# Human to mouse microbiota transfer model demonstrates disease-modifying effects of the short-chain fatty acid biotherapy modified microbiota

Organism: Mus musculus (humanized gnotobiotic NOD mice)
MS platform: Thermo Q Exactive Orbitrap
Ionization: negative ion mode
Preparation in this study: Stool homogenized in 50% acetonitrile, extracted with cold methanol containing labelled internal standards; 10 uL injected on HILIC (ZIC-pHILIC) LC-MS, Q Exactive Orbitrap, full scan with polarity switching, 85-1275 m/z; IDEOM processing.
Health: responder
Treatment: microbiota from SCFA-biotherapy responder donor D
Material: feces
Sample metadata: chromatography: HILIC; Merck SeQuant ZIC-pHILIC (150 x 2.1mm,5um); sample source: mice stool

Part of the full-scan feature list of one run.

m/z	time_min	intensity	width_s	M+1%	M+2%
239.0925	11.44	3.6e6	38	-	-
217.0717	11.47	1.1e7	22	10	2
221.0666	11.47	4.3e6	29	-	-
124.9913	11.60	3.7e6	13	-	-
193.0717	11.61	1.2e7	26	8	-
203.0827	11.61	4.7e6	18	23	-
215.0561	11.64	3.5e6	18	-	-
205.0717	11.66	3.7e6	36	-	-
329.1028	11.66	3.1e6	20	-	-
182.0459	11.69	1.1e7	19	9	-
266.0894	11.69	7.5e6	19	12	6
222.0983	11.69	4.1e6	19	-	-
307.0857	11.75	5.6e6	16	12	-
153.0392	11.76	5.3e6	16	14	-
151.0261	11.81	6.0e6	15	-	-
163.0612	11.84	7.2e6	23	8	-
318.0829	11.84	3.5e6	23	15	-
242.0782	11.90	5.1e6	15	10	-
290.0880	11.96	7.3e7	36	13	3
252.0737	12.01	4.9e6	16	8	-
222.0405	12.01	4.2e6	15	12	-
238.0580	12.01	3.5e6	17	-	-
283.0393	12.04	5.0e6	15	-	-
301.1040	12.13	1.9e7	24	13	-
149.0454	12.17	9.5e7	19	6	1
197.0124	12.22	2.3e7	14	6	4
275.0770	12.26	3.4e6	21	-	-
294.0843	12.29	9.1e6	23	14	-
209.0666	12.29	7.5e6	22	-	-
105.0192	12.32	1.2e7	17	4	-
511.0852	12.34	4.5e6	17	22	5
254.0669	12.38	2.7e7	26	11	1
116.0716	12.38	7.6e6	16	-	-
269.0696	12.38	3.8e6	17	9	5
166.9573	12.40	3.2e6	112	-	-
165.0403	12.44	8.5e6	16	-	-
263.0560	12.44	5.5e6	16	17	-
179.0560	12.46	1.3e7	45	-	-
144.9754	12.46	5.1e6	146	-	-
188.9392	12.47	4.5e6	93	-	-
323.0987	12.47	4.1e6	24	-	-
184.9679	12.47	3.4e6	114	-	-
227.0230	12.58	6.1e7	17	7	4
222.0406	12.64	7.7e6	17	12	-
122.9675	12.64	4.6e6	109	-	-
114.0559	12.67	3.0e7	16	6	-
359.1570	12.69	1.4e7	23	17	-
100.9855	12.69	1.2e7	157	-	-
330.0608	12.69	6.1e6	16	12	-
271.1299	12.69	4.6e6	17	14	-
282.0842	12.69	4.0e6	20	-	-
387.0600	12.70	8.3e6	39	-	-
191.0560	12.75	7.7e6	25	9	-
135.0298	12.76	4.1e7	17	5	-
194.0433	12.76	3.4e6	26	-	-
296.1001	12.79	3.9e6	21	-	-
172.0615	12.81	1.6e7	27	8	-
302.0880	12.81	3.1e6	23	13	-
167.0131	12.84	4.0e6	14	4	5
262.0931	12.87	9.5e6	33	-	-
326.0995	12.91	5.3e6	18	-	-
267.0722	12.97	3.4e6	41	-	-
165.0403	13.03	5.2e7	28	6	-
180.0665	13.03	2.5e7	18	10	-
321.0491	13.03	1.6e7	15	12	2
202.0486	13.03	4.6e6	17	-	-
274.1047	13.06	5.2e6	26	-	-
237.0404	13.06	4.9e6	15	-	-
180.9811	13.16	3.6e7	15	4	5
389.0758	13.22	1.1e7	19	16	5
305.0877	13.23	3.4e6	25	12	-
251.0560	13.35	4.9e6	20	-	-
313.1403	13.35	3.8e6	18	17	-
318.1305	13.38	3.2e6	37	-	-
221.0666	13.40	5.3e6	32	-	-
308.0987	13.41	9.1e6	24	15	-
257.1142	13.41	3.3e6	42	7	-
224.0564	13.46	3.5e6	54	12	-
238.0721	13.47	4.5e6	16	20	-
284.1251	13.55	4.5e6	16	13	-
340.1511	13.60	6.3e6	17	18	-
302.1357	13.61	3.8e6	18	15	-
138.0196	13.63	1.6e7	34	7	-
301.1042	13.67	5.1e6	28	15	-
122.0723	13.72	3.0e7	19	7	-
312.0949	13.72	1.2e7	52	14	-
188.0441	13.72	7.6e6	20	8	-
182.9967	13.72	7.0e6	15	5	5
166.0620	13.73	2.1e7	19	8	-
346.0556	13.73	6.4e6	15	12	-
327.0873	13.76	4.1e6	21	18	-
191.0197	13.78	6.2e6	23	-	-
305.1354	13.90	9.6e6	19	14	2
154.0621	13.95	6.6e6	16	7	-
258.0615	13.98	4.4e6	31	-	-
254.0669	14.02	1.3e7	29	13	2
203.0673	14.13	3.6e6	16	8	-
289.1404	14.23	7.1e6	17	-	-
195.0509	14.36	2.8e7	28	-	-
230.0668	14.39	4.4e6	47	11	-
